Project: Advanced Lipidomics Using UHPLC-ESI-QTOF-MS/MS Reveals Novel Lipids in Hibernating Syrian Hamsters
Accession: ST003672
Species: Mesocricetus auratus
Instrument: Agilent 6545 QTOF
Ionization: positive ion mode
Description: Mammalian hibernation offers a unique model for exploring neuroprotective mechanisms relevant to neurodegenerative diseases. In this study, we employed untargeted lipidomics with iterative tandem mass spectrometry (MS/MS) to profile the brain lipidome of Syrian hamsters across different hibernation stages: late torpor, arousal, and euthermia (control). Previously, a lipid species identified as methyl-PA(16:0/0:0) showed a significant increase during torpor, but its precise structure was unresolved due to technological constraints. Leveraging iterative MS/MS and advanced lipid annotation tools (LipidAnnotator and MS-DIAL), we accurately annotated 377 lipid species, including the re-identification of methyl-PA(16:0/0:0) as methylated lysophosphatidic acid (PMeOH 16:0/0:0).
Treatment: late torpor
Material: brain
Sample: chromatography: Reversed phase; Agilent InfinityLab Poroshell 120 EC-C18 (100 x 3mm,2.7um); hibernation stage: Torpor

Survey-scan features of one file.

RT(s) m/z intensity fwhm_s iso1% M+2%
230 836.536 1.3e3 13 55 -
230 904.553 1.2e3 14 - -
230 389.397 1.1e3 93 - -
230 914.573 1.1e3 49 - -
230 521.417 9.2e2 4 - -
231 477.404 3.2e3 4 - -
231 310.310 2.7e3 6 - -
231 441.334 1.9e3 6 - -
231 419.352 1.8e3 5 - -
231 886.507 1.5e3 67 - -
231 497.424 1.4e3 81 - -
231 350.303 1.2e3 4 - -
231 656.392 1.2e3 5 - -
231 756.444 1.1e3 5 - -
231 522.355 8.7e2 4 - -
231 784.482 7.8e2 7 - -
231 501.387 7.7e2 46 - -
232 890.573 3.2e3 27 52 -
232 668.389 3.1e3 4 - -
232 888.523 1.7e3 16 - -
232 539.403 1.6e3 7 - -
232 900.522 1.6e3 74 59 -
232 364.342 1.2e3 89 - -
232 352.321 1.1e3 4 - -
232 912.555 9.8e2 54 - -
232 855.520 8.3e2 21 - -
232 284.295 7.9e2 12 - -
232 899.527 7.7e2 22 - -
232 762.524 7.6e2 16 - -
233 906.569 4.1e3 29 50 33
233 399.323 2.5e3 11 - -
233 575.420 1.5e3 4 - -
233 493.399 1.3e3 4 - -
233 760.512 1.2e3 6 - -
233 439.319 1.1e3 7 - -
233 573.452 1.0e3 58 - -
233 486.389 9.8e2 12 - -
233 774.528 9.7e2 47 - -
233 883.520 8.3e2 33 - -
233 435.346 7.4e2 4 - -
234 488.311 3.7e3 5 32 -
234 510.293 1.7e3 4 - -
234 580.396 1.5e3 4 - -
234 786.491 1.2e3 26 - -
234 526.330 9.3e2 8 - -
234 873.531 9.2e2 13 - -
234 729.525 8.3e2 92 - -
234 973.524 8.2e2 8 - -
235 408.309 1.9e3 7 - -
235 814.522 1.7e3 15 - -
235 933.532 1.3e3 11 68 -
235 541.421 8.6e2 17 - -
235 594.410 8.2e2 8 - -
236 228.196 3.7e3 6 - -
236 888.557 3.6e3 22 - -
236 854.549 3.2e3 23 57 -
236 882.615 2.4e3 6 53 -
236 870.511 1.8e3 24 57 -
236 426.371 1.1e3 11 - -
236 820.539 1.0e3 10 - -
236 226.181 9.2e2 5 - -
237 367.280 2.1e3 4 - -
237 865.527 1.8e3 20 68 -
237 592.397 1.3e3 11 - -
237 688.508 7.7e2 9 - -
238 793.577 4.4e3 13 - -
238 541.450 1.2e3 99 - -
238 892.581 1.2e3 7 51 -
238 574.386 1.0e3 10 - -
238 686.566 8.8e2 16 - -
239 872.559 4.1e3 22 50 -
239 866.621 3.1e3 5 50 -
239 786.527 2.6e3 6 51 -
239 714.470 2.2e3 5 - -
239 632.440 1.9e3 8 - -
239 888.604 1.6e3 5 - -
239 852.533 1.5e3 48 54 -
239 850.623 1.2e3 8 - -
239 860.596 1.1e3 19 66 -
239 836.527 1.0e3 10 - -
239 587.463 9.2e2 53 - -
239 916.588 7.8e2 22 - -
239 877.595 7.5e2 9 - -
240 587.427 4.6e3 5 32 -
240 814.554 3.1e3 18 - -
240 475.338 1.8e3 5 - -
240 904.598 1.6e3 6 54 -
240 797.547 1.5e3 9 55 -
240 864.607 1.5e3 14 - -
240 868.528 1.4e3 83 46 -
240 674.448 1.2e3 4 - -
240 615.458 1.1e3 59 - -
240 551.356 1.0e3 10 - -
240 813.510 9.4e2 59 - -
240 112.112 9.2e2 212 - -
240 601.440 9.0e2 5 - -
240 844.603 8.7e2 10 - -
240 355.368 8.3e2 65 - -
241 328.321 6.0e3 5 - -
241 297.290 4.4e3 3 - -
241 387.370 3.6e3 4 - -
241 616.397 3.0e3 5 52 26
241 417.336 2.3e3 8 32 -
241 386.377 2.2e3 6 - -
241 600.471 2.0e3 290 - -
241 429.372 1.8e3 25 - -
241 850.533 1.2e3 37 - -
241 172.115 1.2e3 123 - -
241 760.511 1.1e3 13 - -
241 811.581 9.0e2 27 - -
241 837.546 8.7e2 13 - -
241 900.593 7.8e2 57 - -
241 152.107 7.6e2 30 - -
242 553.421 5.0e3 5 39 -
242 457.326 4.4e3 7 - -
242 812.540 3.8e3 12 46 -
242 589.449 2.0e3 6 - -
242 493.401 2.0e3 8 39 -
242 834.544 1.5e3 14 - -
242 495.368 8.4e2 4 - -
242 485.400 8.1e2 6 - -
243 399.368 5.2e3 5 37 -
243 810.526 3.0e3 7 65 -
243 341.314 1.9e3 4 - -
243 314.305 1.4e3 3 - -
243 716.483 1.4e3 6 - -
243 794.532 1.3e3 7 - -
243 552.403 1.2e3 4 - -
243 186.912 8.4e2 34 - -
244 672.423 2.9e3 4 42 -
244 788.507 1.6e3 6 55 -
244 852.501 1.1e3 38 78 -
244 601.475 1.1e3 92 - -
244 917.534 8.9e2 10 - -
244 519.379 8.3e2 20 - -
244 860.524 8.3e2 10 - -
244 528.434 7.5e2 45 - -
245 826.522 1.7e3 23 - -
245 840.556 1.2e3 64 60 -
245 780.536 1.2e3 67 - -
245 915.523 1.1e3 26 - -
245 450.379 1.0e3 5 - -
245 234.185 8.0e2 18 - -
246 455.335 2.9e3 5 - -
246 889.561 1.7e3 26 - -
246 771.536 1.2e3 32 - -
246 545.417 1.0e3 32 - -
246 688.517 9.7e2 119 - -
246 585.446 8.7e2 29 - -
246 670.572 8.4e2 17 - -
247 807.557 3.9e3 49 - -
247 864.523 3.8e3 29 - -
247 838.544 1.5e3 25 - -
247 794.497 1.5e3 21 53 -
247 578.415 1.3e3 6 - -
247 770.496 1.2e3 23 55 -
247 753.525 1.1e3 22 - -
247 616.462 8.5e2 51 - -
248 428.388 5.6e3 8 - -
248 394.352 4.5e3 84 33 -
248 630.413 3.5e3 5 45 -
248 594.413 2.4e3 5 37 -
248 674.439 1.3e3 5 - -
248 755.539 1.2e3 33 - -
248 354.337 1.2e3 4 - -
248 412.389 1.1e3 4 - -
249 728.485 3.9e3 4 48 -
249 846.513 3.4e3 13 49 -
249 510.355 3.4e3 4 - -
249 579.436 2.3e3 5 33 -
249 854.516 1.8e3 51 - -
249 571.431 1.1e3 56 - -
249 155.154 8.2e2 78 - -
249 768.480 8.0e2 11 - -
250 848.528 4.3e3 25 42 -
250 870.546 3.3e3 9 52 -
250 369.384 3.2e3 100 - -
250 836.507 1.1e3 8 57 -
250 413.374 8.8e2 9 - -
251 385.378 2.6e3 55 - -
251 453.398 1.5e3 77 - -
251 282.279 1.4e3 9 - -
251 569.416 1.1e3 5 - -
251 817.540 9.8e2 9 - -
252 608.428 2.2e3 6 - -
252 459.343 1.9e3 7 - -
252 558.353 1.3e3 5 - -
252 589.444 1.3e3 9 - -
252 860.563 1.0e3 11 - -
252 737.529 9.2e2 28 - -
252 521.391 7.9e2 14 - -
252 285.335 7.4e2 12 - -
253 552.366 1.8e3 4 40 -
253 730.503 9.8e2 9 - -
254 382.441 4.5e3 22 34 -
254 653.473 4.4e3 9 44 -
254 552.402 3.3e3 4 - -
254 848.556 2.4e3 13 - -
254 525.426 1.4e3 6 - -
254 829.506 1.2e3 4 - -
254 810.492 8.4e2 6 - -
254 365.303 7.5e2 4 - -
255 686.439 4.5e3 5 32 -
255 851.580 9.6e2 39 - -
255 111.044 9.3e2 13 - -
255 844.570 8.9e2 9 - -
255 797.515 8.4e2 5 - -
256 860.521 8.6e2 9 - -
256 425.327 8.4e2 7 - -
256 497.345 7.9e2 6 - -
257 340.393 3.3e3 67 28 -
257 578.417 1.7e3 5 - -
257 603.457 1.7e3 9 50 -
257 460.362 8.6e2 6 - -
257 465.325 7.9e2 4 - -
257 820.515 7.8e2 8 - -
258 547.432 4.2e3 6 28 -
258 810.527 3.1e3 11 - -
258 573.411 3.0e3 6 43 -
258 511.360 2.7e3 6 53 -
258 372.346 1.8e3 7 - -
258 479.334 1.7e3 9 36 -
258 455.383 1.4e3 4 - -
258 898.578 1.4e3 43 63 -
258 744.576 9.3e2 61 - -
258 772.513 8.6e2 13 70 -
258 400.343 8.5e2 34 - -
259 474.378 6.0e3 6 29 -
259 456.368 5.2e3 5 - -
259 739.605 3.4e3 6 40 -
259 532.384 1.9e3 6 - -
259 782.665 1.6e3 5 - -
259 776.545 1.2e3 46 - -
259 188.968 1.2e3 193 - -
259 888.605 9.3e2 5 - -
259 762.523 9.3e2 45 - -
259 499.409 7.8e2 99 - -
259 862.533 7.8e2 10 - -
259 230.957 7.3e2 26 - -
260 128.954 5.6e3 290 - -
260 747.591 5.6e3 5 45 -
260 805.540 3.3e3 6 - -
260 457.285 2.3e3 8 - -
260 279.159 2.1e3 5 - -
260 267.269 1.8e3 4 - -
260 106.966 1.6e3 219 - -
260 746.590 1.3e3 9 - -
260 842.552 1.3e3 18 - -
260 113.133 1.2e3 8 - -
260 493.400 1.2e3 5 - -
260 702.537 1.2e3 43 - -
260 104.992 1.1e3 219 - -
260 769.572 1.1e3 6 - -
260 558.426 9.8e2 116 - -
260 723.511 8.3e2 33 - -
260 539.286 8.2e2 4 - -
260 700.548 8.2e2 41 - -
261 397.271 4.3e3 7 29 -
261 637.476 2.2e3 6 33 -
261 840.563 1.6e3 12 - -
261 857.533 1.0e3 18 - -
261 370.387 1.0e3 94 - -
261 688.519 9.8e2 176 - -
261 687.479 7.9e2 11 - -
261 259.190 7.6e2 34 - -
261 673.506 7.5e2 14 - -
261 659.512 7.4e2 37 - -
262 437.352 2.6e3 11 - -
262 515.407 1.9e3 12 - -
262 754.502 1.6e3 7 - -
262 743.573 1.5e3 28 - -
262 758.541 1.3e3 39 - -
262 763.543 1.2e3 26 - -
262 880.566 1.1e3 41 72 -
262 597.448 1.1e3 8 - -
262 699.548 9.7e2 17 - -
262 689.500 9.7e2 10 - -
262 772.543 9.4e2 7 - -
262 599.462 9.2e2 28 - -
262 670.572 8.2e2 8 - -
262 645.489 7.8e2 33 - -
262 888.547 7.5e2 10 - -
263 383.331 3.4e3 7 - -
263 727.581 2.2e3 11 61 -
263 481.399 2.1e3 4 - -
263 626.546 1.9e3 5 - -
263 441.334 1.5e3 6 - -
263 741.560 1.4e3 34 - -
263 932.630 1.4e3 7 - -
263 615.487 1.3e3 64 - -
263 739.544 1.3e3 25 - -
263 800.557 1.3e3 15 76 -
263 415.274 1.1e3 23 - -
263 779.539 1.1e3 11 - -
263 882.583 1.0e3 37 59 -
263 196.181 9.3e2 159 - -
263 735.514 9.3e2 4 - -
263 844.554 9.0e2 6 - -
263 797.511 9.0e2 5 - -
263 729.523 8.9e2 5 - -
263 785.582 8.7e2 56 - -
263 430.292 8.6e2 14 - -
263 850.623 8.6e2 10 - -
263 724.541 7.3e2 8 - -
264 635.463 4.9e3 5 42 -
264 459.394 4.1e3 4 - -
264 429.370 2.5e3 30 - -
264 846.595 1.7e3 9 38 -
264 650.545 1.6e3 3 - -
264 836.544 1.3e3 27 54 -
264 444.308 1.2e3 15 - -
264 745.583 1.2e3 9 - -
264 573.459 1.2e3 74 - -
264 711.587 1.2e3 26 - -
264 358.368 1.2e3 72 - -
264 823.572 1.1e3 5 - -
264 757.555 1.0e3 53 - -
264 594.437 1.0e3 6 - -
264 610.552 9.8e2 5 - -
264 849.612 9.5e2 6 - -
264 559.394 9.1e2 57 - -
264 629.474 9.0e2 16 - -
264 685.566 8.8e2 59 - -
264 884.598 8.1e2 18 - -
264 525.427 7.9e2 5 - -
264 449.395 7.9e2 31 - -
265 838.522 2.5e3 30 47 -
265 761.578 2.0e3 7 53 -
265 541.422 2.0e3 6 53 -
265 725.565 1.8e3 16 57 -
265 529.422 1.7e3 7 - -
265 393.296 1.7e3 51 - -
265 488.394 9.0e2 12 - -
265 876.499 8.8e2 19 - -
265 101.060 7.9e2 47 - -
266 832.533 5.7e3 12 50 26
266 439.298 2.3e3 5 - -
266 182.165 1.4e3 43 - -
266 593.450 1.2e3 10 - -
266 214.253 1.1e3 91 - -
266 855.519 9.9e2 45 - -
266 129.055 7.5e2 30 - -
268 856.567 5.5e3 14 57 -
268 622.444 2.3e3 5 42 -
268 794.515 1.1e3 17 - -
268 388.340 8.0e2 36 - -
268 904.692 7.4e2 51 - -
269 709.570 1.3e3 24 - -
269 702.535 1.0e3 97 - -
270 543.436 2.3e3 10 28 -
270 836.599 2.2e3 35 63 -
270 787.530 1.7e3 25 - -
270 780.520 1.5e3 22 - -
270 670.445 1.1e3 4 - -
270 776.558 1.0e3 12 - -
270 230.248 9.1e2 135 - -
270 659.503 7.5e2 10 - -
271 814.524 6.0e3 14 49 -
271 417.337 3.3e3 4 - -
271 822.594 2.4e3 11 - -
271 852.595 2.3e3 6 55 -
271 413.266 1.8e3 23 - -
271 836.507 1.4e3 19 48 -
271 804.532 1.2e3 43 - -
271 841.541 9.6e2 14 - -
272 832.564 1.8e3 9 50 -
272 684.560 1.1e3 62 - -
273 497.425 1.1e3 116 - -
273 472.409 1.0e3 17 - -
273 816.639 9.3e2 53 - -
274 567.436 2.7e3 6 31 -
274 884.601 8.9e2 11 59 -
274 539.441 7.5e2 8 - -
275 858.583 4.2e3 13 61 -
275 810.582 2.4e3 11 - -
275 457.379 1.8e3 5 47 -
275 770.530 1.5e3 12 - -
275 763.499 1.4e3 38 - -
275 842.585 1.4e3 16 - -
275 531.370 1.2e3 4 - -
275 823.597 1.1e3 8 - -
275 418.367 1.1e3 6 - -
275 155.154 8.1e2 294 - -
275 143.125 7.4e2 162 - -
276 603.451 4.7e3 5 - -
276 766.554 3.6e3 15 - -
276 441.334 3.4e3 6 - -
276 760.513 1.2e3 11 66 -
276 772.612 9.7e2 50 - -
276 740.544 8.8e2 46 - -
277 820.534 2.4e3 21 48 -
277 840.537 1.5e3 15 - -
277 799.530 1.3e3 20 - -
277 825.522 9.2e2 20 - -
277 703.476 7.4e2 22 - -
278 800.547 1.6e3 4 51 -
278 640.535 9.8e2 48 - -
279 461.410 2.9e3 5 28 -
279 403.360 2.9e3 9 24 -
279 842.515 1.4e3 19 55 -
